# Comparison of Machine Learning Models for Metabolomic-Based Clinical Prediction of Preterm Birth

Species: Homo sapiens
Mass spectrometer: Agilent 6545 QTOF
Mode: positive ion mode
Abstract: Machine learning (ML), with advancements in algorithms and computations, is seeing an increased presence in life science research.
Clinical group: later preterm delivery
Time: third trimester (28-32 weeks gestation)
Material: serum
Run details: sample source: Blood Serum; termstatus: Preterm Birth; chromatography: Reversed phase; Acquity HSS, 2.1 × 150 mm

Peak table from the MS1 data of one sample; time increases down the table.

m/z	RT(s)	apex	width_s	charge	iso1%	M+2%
302.031	380	8.1e2	3	-	-	-
261.110	380	2.0e3	8	-	-	-
235.130	381	3.2e3	7	-	-	-
565.318	381	6.2e2	8	-	-	-
323.146	381	8.1e2	13	-	-	-
363.216	382	9.8e2	4	-	-	-
683.417	383	1.4e3	7	1	29	-
209.115	383	1.9e3	5	-	-	-
235.094	384	2.5e3	4	1	12	-
222.146	384	2.0e3	9	-	-	-
252.157	384	1.2e3	5	-	-	-
279.156	384	3.6e3	11	1	14	-
299.146	384	1.3e3	5	-	-	-
353.203	384	1.1e3	8	2	32	-
265.141	384	1.4e3	7	-	-	-
197.115	384	9.1e2	4	-	-	-
157.078	385	1.1e3	3	-	-	-
375.217	385	1.1e3	9	2	47	-
357.188	385	4.7e3	3	1	12	-
242.114	385	7.4e2	4	-	-	-
255.193	386	1.8e3	3	-	-	-
206.117	386	8.4e2	4	-	-	-
351.177	386	8.3e2	7	-	-	-
727.443	386	7.7e2	7	-	-	-
212.037	386	6.5e2	3	-	-	-
202.082	386	5.8e2	3	-	-	-
337.162	386	2.9e3	3	1	14	-
121.088	387	1.7e3	3	-	-	-
265.104	387	8.2e2	11	-	-	-
192.108	387	6.7e2	15	-	-	-
123.096	387	6.5e2	4	-	-	-
329.157	387	1.1e3	8	-	-	-
123.044	387	9.4e2	3	-	-	-
243.157	388	2.3e3	5	-	-	-
195.099	388	2.3e3	4	-	-	-
397.229	388	9.9e2	9	-	-	-
105.034	388	9.0e2	4	-	-	-
317.183	388	7.8e2	5	-	-	-
279.120	388	9.8e2	8	-	-	-
191.104	389	4.8e3	15	-	-	-
